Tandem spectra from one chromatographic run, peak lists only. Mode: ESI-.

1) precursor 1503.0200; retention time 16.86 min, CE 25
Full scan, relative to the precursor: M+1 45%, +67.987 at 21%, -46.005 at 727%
# mass/charge,Abundance
281.249,1000
305.250,362
282.253,360
152.995,360
240.956,215
798.851,203
417.243,197
90.481,193
78.958,183
76.708,182
538.389,173
600.893,165

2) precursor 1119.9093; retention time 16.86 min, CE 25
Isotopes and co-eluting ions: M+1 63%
# mass/charge,Abundance
1059.873,1000
526.604,914
174.894,797
78.958,753

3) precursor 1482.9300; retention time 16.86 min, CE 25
# mass/charge,Abundance
281.249,1000
152.996,648
282.254,600
78.958,475
253.216,278
417.242,220
306.250,211
305.250,207
421.218,205
1252.241,201
193.229,190
141.960,177

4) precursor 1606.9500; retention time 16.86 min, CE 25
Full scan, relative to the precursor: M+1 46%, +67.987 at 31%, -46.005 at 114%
# mass/charge,Abundance
1349.611,1000
1541.418,937
493.098,906
420.524,887
784.695,809
113.984,791
107.351,790
85.109,784
314.234,780
86.513,768
124.178,749
247.479,738
84.621,722
100.680,707
104.910,637

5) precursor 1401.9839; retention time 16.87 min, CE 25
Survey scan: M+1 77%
# mass/charge,Abundance
281.250,1000
255.234,938
152.996,804
253.218,776
78.958,497
391.227,361
673.484,298
389.211,296
671.469,265
1401.984,235
417.243,196
407.222,129
409.236,121
279.233,79
435.254,68
96.969,53
645.453,43
227.202,42
254.221,39
282.253,36
699.501,36
807.460,36

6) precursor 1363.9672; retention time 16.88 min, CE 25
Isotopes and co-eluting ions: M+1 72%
# mass/charge,Abundance
255.234,1000
152.996,544
216.094,323
241.218,253
787.197,231
391.224,227
281.249,224
371.661,169
216.789,168

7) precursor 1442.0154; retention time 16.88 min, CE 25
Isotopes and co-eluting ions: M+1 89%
# mass/charge,Abundance
281.250,1000
152.995,451
267.234,340
78.958,290
417.243,249
685.484,147
699.500,142
1442.020,120
403.227,119
253.218,118
435.253,87
295.265,77
279.234,72
269.250,50
389.212,50
421.238,39
96.969,32

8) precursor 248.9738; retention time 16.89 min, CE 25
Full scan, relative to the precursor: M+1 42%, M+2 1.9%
# mass/charge,Abundance
248.974,1000
112.985,460

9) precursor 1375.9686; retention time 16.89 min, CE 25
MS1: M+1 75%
# mass/charge,Abundance
255.234,1000
152.996,592
281.250,507
391.226,466
253.219,312
78.958,297
673.485,248
645.454,240
227.201,203
1375.952,203
409.237,134
417.243,123
363.195,112
1267.272,62
215.918,51
1156.691,48
991.959,47
606.575,47
359.426,44
749.491,44
723.746,42

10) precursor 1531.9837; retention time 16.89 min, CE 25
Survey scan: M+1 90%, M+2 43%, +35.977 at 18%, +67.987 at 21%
# mass/charge,Abundance
281.250,1000
1463.989,463
215.151,327
267.237,243
417.238,178
152.996,171
857.474,170
114.323,154
231.404,151
666.185,146
280.915,142
78.958,132
347.935,130
92.701,126
78.356,121

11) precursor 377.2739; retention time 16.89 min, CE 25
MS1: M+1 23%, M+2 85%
# mass/charge,Abundance
216.177,1000
181.188,891
134.725,869
110.908,799
321.619,760
148.405,756
134.712,726

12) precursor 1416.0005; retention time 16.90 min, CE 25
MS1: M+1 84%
# mass/charge,Abundance
281.250,1000
152.995,741
255.234,590
78.958,461
267.234,434
253.218,333
391.227,231
417.243,217
1416.004,198
269.250,170
673.485,166
685.484,165
403.227,154
389.212,111
241.218,88
687.500,86
409.237,84
671.467,80
96.969,69
435.254,69
405.245,67
295.266,66

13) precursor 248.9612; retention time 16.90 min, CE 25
# mass/charge,Abundance
112.985,1000

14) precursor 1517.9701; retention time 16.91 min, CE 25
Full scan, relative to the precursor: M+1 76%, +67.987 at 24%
# mass/charge,Abundance
281.249,1000
1449.983,424
253.219,332
152.996,294
215.608,185
255.234,175
417.243,152
848.476,141
686.985,135
641.260,132
279.236,128
720.471,120
296.116,120
83.663,118
77.281,115
373.886,110
338.035,109
173.325,102

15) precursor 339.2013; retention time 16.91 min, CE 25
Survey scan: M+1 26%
# mass/charge,Abundance
339.201,1000
301.898,53
252.294,29
76.010,28
176.070,27

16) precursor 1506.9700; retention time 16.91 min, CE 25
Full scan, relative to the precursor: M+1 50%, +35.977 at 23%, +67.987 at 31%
# mass/charge,Abundance
281.250,1000
1438.982,725
152.996,564
255.236,392
267.236,370
1271.488,296
563.402,291
322.810,290
1342.989,279
966.799,264
84.477,250
76.718,248
298.480,244
217.334,238
426.703,237
91.027,235

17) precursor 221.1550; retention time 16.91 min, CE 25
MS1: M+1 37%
# mass/charge,Abundance
221.155,1000
177.034,176
215.210,95
159.884,37
188.890,34

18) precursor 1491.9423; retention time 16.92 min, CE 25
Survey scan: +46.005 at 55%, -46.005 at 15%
# mass/charge,Abundance
281.250,1000
152.996,399
253.219,309
1423.959,304
255.234,279
279.232,278
1099.347,205
224.802,203
247.175,174
758.782,169
114.858,164
772.057,161
136.924,160
817.540,159

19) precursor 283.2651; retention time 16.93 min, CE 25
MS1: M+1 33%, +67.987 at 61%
# mass/charge,Abundance
283.265,1000
80.614,88

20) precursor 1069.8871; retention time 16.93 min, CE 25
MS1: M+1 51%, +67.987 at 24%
# mass/charge,Abundance
1009.867,1000
215.751,794
92.871,494
361.039,437
247.039,389
83.027,384
349.331,353

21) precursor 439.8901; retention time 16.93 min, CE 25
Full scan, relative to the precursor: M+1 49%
# mass/charge,Abundance
235.926,1000
301.947,781
316.736,319
112.086,308
203.129,298
283.238,295

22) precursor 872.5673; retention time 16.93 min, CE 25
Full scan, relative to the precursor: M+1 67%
# mass/charge,Abundance
112.985,1000
415.092,508

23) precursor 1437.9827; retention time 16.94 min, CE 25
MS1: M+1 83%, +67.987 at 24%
# mass/charge,Abundance
281.250,1000
1437.983,642
255.234,588
152.996,471
267.234,441
253.218,291
831.456,206
78.958,201
843.459,186
269.252,151
417.244,126
295.265,102
1410.624,93
389.213,79
1248.494,78
314.256,76
391.226,76
845.479,73
162.825,68
174.154,68
978.648,67

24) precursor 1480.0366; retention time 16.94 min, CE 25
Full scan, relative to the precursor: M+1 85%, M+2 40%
# mass/charge,Abundance
281.249,1000
152.995,525
78.958,296
417.244,269
305.248,247
279.234,176
699.502,129
441.244,102
435.254,88
282.253,80
723.496,80
215.797,76
255.233,69
281.282,65
1411.954,42
1106.391,39
267.233,39
1129.547,38
96.969,37
1141.958,37

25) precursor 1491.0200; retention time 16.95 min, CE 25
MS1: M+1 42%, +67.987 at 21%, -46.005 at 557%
# mass/charge,Abundance
281.250,1000
1491.004,508
152.996,471
279.235,426
295.264,296
282.252,215
617.601,200
212.955,172
111.005,155

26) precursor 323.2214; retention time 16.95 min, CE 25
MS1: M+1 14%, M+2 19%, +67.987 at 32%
# mass/charge,Abundance
255.234,1000
323.222,487
102.956,210
217.010,172
199.097,113

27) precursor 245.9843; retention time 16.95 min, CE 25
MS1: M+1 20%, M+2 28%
# mass/charge,Abundance
99.925,1000
201.994,807
115.920,353
217.848,339
237.078,332

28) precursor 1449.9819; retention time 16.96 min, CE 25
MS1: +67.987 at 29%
# mass/charge,Abundance
281.249,1000
1449.979,416
253.218,351
152.995,306
255.234,191
279.234,189
417.243,136
829.446,120
389.211,109
857.479,94
78.958,94
301.951,90
415.227,68
855.459,67
281.282,58
391.227,56
254.946,49
401.908,40
671.085,38
440.667,37
241.123,37
1104.270,35

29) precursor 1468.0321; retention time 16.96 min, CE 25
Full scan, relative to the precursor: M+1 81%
# mass/charge,Abundance
281.250,1000
152.995,555
279.234,498
78.958,366
295.266,264
417.243,197
415.226,140
1468.018,121
435.253,103
713.519,82
711.501,74
699.499,73
697.487,69
433.237,68
431.257,60
267.232,59
96.969,40
255.233,39
576.807,36
305.247,32
234.096,32

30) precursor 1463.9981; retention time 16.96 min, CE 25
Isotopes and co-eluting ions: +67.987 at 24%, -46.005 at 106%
# mass/charge,Abundance
281.250,1000
1463.989,403
267.233,361
152.995,311
279.234,163
857.470,154
417.244,142
843.458,133
78.958,97
295.265,85
269.250,84
253.217,83
403.225,60
255.234,59
1113.779,51
146.000,51
332.219,51
254.943,50
273.180,49
1271.828,46
693.675,46
764.559,45

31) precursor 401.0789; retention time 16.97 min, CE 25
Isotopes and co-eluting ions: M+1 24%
# mass/charge,Abundance
331.109,1000
112.985,825
357.091,666
313.100,590
152.171,246
322.121,232
327.737,221
149.163,190

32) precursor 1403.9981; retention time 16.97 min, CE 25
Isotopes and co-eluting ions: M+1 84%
# mass/charge,Abundance
255.234,1000
281.250,509
152.996,449
391.227,385
673.485,350
78.958,263
409.238,144
1403.999,128
417.243,94
809.477,43
96.969,34
729.512,32

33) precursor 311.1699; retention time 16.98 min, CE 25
# mass/charge,Abundance
174.956,1000
311.170,705
146.961,82
223.039,34
242.944,33
267.031,30

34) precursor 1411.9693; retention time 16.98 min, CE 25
# mass/charge,Abundance
152.995,1000
281.251,958
255.234,953
831.464,723
1411.967,611
253.219,590
279.232,541
971.228,511
267.235,451
129.129,442

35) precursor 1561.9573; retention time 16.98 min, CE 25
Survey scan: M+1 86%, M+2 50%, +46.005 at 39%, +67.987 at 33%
# mass/charge,Abundance
255.234,1000
281.251,833
301.952,612
1425.977,569
831.463,454
730.830,366
1134.144,334
152.996,327
1309.861,306
384.312,302
886.167,302
760.674,290
197.102,282
650.326,282
267.986,280
161.217,280
463.645,274
793.880,271
198.750,263

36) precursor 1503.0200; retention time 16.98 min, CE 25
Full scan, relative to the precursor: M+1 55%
# mass/charge,Abundance
281.250,1000
215.010,934
152.996,540
199.535,463
173.279,446
153.519,444
111.045,427
125.676,412
124.850,402
148.642,401

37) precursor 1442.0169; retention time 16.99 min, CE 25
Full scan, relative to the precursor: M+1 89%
# mass/charge,Abundance
281.250,1000
152.995,516
267.234,353
78.958,300
417.243,242
685.483,149
279.234,142
1442.015,126
699.499,123
403.226,119
255.234,105
253.218,90
295.266,77
269.250,71
435.253,71
415.224,55
389.211,48
96.969,46
391.228,46
421.238,37
697.482,32

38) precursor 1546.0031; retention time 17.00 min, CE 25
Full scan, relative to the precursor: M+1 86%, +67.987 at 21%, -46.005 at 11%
# mass/charge,Abundance
281.250,1000
1478.011,393
857.486,265
152.995,170
417.244,149
1163.049,138
99.482,135
315.572,110
294.043,108
118.929,108
235.546,105
148.143,98

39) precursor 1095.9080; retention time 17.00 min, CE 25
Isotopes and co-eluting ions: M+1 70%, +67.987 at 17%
# mass/charge,Abundance
1035.882,1000
255.234,451
779.641,316
168.042,215
751.616,167
283.266,165
245.917,131
142.102,111
146.842,104

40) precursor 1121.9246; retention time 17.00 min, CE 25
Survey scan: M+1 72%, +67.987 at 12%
# mass/charge,Abundance
1061.905,1000
779.655,634
281.251,565
168.043,244
216.093,225
78.958,174
777.641,166
1058.010,142
119.839,128
934.585,126
314.227,120
191.208,111

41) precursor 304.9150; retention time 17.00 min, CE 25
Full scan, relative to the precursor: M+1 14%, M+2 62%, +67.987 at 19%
# mass/charge,Abundance
174.956,1000
146.961,215
85.280,66
115.198,66

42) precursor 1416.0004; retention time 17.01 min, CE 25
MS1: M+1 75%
# mass/charge,Abundance
281.249,1000
152.996,764
255.234,648
78.958,493
267.233,399
253.218,339
269.249,209
417.242,205
391.229,194
1415.989,180
673.488,168
685.487,154
389.213,125
409.239,93
241.218,88
687.500,83
403.231,76
96.969,67
421.242,66
920.009,57
405.242,54
671.479,54

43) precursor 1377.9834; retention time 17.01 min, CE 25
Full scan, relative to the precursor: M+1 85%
# mass/charge,Abundance
255.234,1000
152.995,358
391.226,354
281.250,235
78.958,224
647.470,179
673.485,152
409.241,123
1377.973,110
729.507,34
1307.774,32

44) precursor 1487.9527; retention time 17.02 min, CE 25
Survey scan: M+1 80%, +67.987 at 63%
# mass/charge,Abundance
893.433,1000
436.996,779
255.234,357
1080.207,314
236.904,309
319.814,297
675.231,284

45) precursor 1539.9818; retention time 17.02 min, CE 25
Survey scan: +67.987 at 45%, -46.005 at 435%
# mass/charge,Abundance
215.159,1000
281.251,994
436.995,976
1207.969,888
1408.964,704
919.443,667
655.326,665
82.257,662
1039.692,661
781.378,660
1115.385,646
375.989,626
136.561,611
192.778,602
597.478,589
402.557,563
206.890,523
93.640,512
115.614,503

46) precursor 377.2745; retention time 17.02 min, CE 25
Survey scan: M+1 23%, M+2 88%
# mass/charge,Abundance
301.902,1000
145.176,394
92.982,331
260.959,316

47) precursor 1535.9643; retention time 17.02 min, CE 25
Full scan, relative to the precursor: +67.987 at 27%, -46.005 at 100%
# mass/charge,Abundance
281.249,1000
599.918,314
1101.750,307
1213.009,296
243.657,281
434.977,263
115.236,262
112.291,251
119.268,251

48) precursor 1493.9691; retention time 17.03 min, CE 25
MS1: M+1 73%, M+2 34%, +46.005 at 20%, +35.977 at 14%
# mass/charge,Abundance
281.250,1000
255.234,908
1425.966,490
831.452,407
152.996,255
391.225,179
417.243,139
78.958,108
693.153,95
1493.965,91
1409.145,77
185.927,74
125.870,65
86.054,64
103.032,64

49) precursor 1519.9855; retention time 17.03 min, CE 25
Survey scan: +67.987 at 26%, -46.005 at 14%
# mass/charge,Abundance
281.250,1000
1451.994,443
255.234,363
152.995,271
857.479,180
215.914,159
391.229,126
417.243,96
283.268,91
831.464,81
674.041,74
78.958,72
187.198,72
689.483,71
145.279,70
83.314,70
137.464,70
109.496,69
1092.434,69
101.004,68
144.164,65
116.808,64

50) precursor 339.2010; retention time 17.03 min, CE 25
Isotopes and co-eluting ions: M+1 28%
# mass/charge,Abundance
339.201,1000
301.948,97
298.931,38
145.007,33
142.845,31

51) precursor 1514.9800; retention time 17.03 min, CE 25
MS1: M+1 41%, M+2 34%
# mass/charge,Abundance
436.996,1000
1514.997,679
322.773,600
117.207,531
142.259,526
103.521,521
76.481,511

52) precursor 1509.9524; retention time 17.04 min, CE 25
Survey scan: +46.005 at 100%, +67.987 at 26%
# mass/charge,Abundance
281.250,1000
255.233,789
854.393,442
897.575,418
154.574,395
225.993,328

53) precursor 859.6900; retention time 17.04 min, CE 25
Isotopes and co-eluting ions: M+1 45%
# mass/charge,Abundance
799.672,1000
301.949,424
168.043,222
435.413,220
582.829,217
308.767,206
220.219,204
86.983,197
84.007,194
415.656,194

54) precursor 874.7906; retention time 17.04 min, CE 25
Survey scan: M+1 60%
# mass/charge,Abundance
301.899,1000
112.299,411
88.048,374
84.095,323
76.266,321
118.798,318

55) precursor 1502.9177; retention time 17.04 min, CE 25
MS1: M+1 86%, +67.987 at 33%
# mass/charge,Abundance
237.606,1000
386.488,886
222.013,860
152.223,856
161.779,851
91.659,838

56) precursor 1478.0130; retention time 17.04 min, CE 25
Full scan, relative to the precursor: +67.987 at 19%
# mass/charge,Abundance
281.250,1000
857.474,210
1478.013,190
152.995,164
417.242,163
78.958,59
279.235,34
282.253,33

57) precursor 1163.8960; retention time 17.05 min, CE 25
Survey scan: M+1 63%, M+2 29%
# mass/charge,Abundance
112.985,1000
217.449,98
270.494,78
518.266,75
86.825,74
99.256,72
294.217,71
131.205,68

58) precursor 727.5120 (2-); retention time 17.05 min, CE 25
# mass/charge,Abundance
281.250,1000
417.244,195
301.902,130
282.253,110
152.995,92
291.874,42
1266.972,37
794.941,36
84.517,34
417.299,34
146.471,32
225.060,30

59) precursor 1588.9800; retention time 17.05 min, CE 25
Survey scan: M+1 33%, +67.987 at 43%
# mass/charge,Abundance
281.249,1000
1453.013,588
1496.183,521
441.306,480
284.300,444
136.953,440

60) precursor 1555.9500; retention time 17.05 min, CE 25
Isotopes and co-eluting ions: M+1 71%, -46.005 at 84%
# mass/charge,Abundance
1001.697,1000
366.928,967
223.860,895
694.076,836
433.096,802
171.727,737
109.093,676
75.512,670
79.668,648

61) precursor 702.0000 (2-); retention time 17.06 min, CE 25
# mass/charge,Abundance
281.250,1000
255.234,749
282.254,245
391.229,165
256.238,149
301.898,128
417.239,98
152.996,92
253.220,79
576.949,75
1050.469,71
246.311,65
181.230,63
242.383,62
186.724,61
144.060,60

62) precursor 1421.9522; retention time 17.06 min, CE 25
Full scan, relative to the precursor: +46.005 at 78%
# mass/charge,Abundance
215.746,1000
641.292,994
281.250,927
534.460,863
96.862,828
306.804,788

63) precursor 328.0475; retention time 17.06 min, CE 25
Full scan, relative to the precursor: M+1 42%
# mass/charge,Abundance
240.068,1000
196.077,599
284.058,554
162.623,276
111.260,249
95.729,246

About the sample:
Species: Homo sapiens
Instrument: ABI Sciex 6600 TripleTOF
Study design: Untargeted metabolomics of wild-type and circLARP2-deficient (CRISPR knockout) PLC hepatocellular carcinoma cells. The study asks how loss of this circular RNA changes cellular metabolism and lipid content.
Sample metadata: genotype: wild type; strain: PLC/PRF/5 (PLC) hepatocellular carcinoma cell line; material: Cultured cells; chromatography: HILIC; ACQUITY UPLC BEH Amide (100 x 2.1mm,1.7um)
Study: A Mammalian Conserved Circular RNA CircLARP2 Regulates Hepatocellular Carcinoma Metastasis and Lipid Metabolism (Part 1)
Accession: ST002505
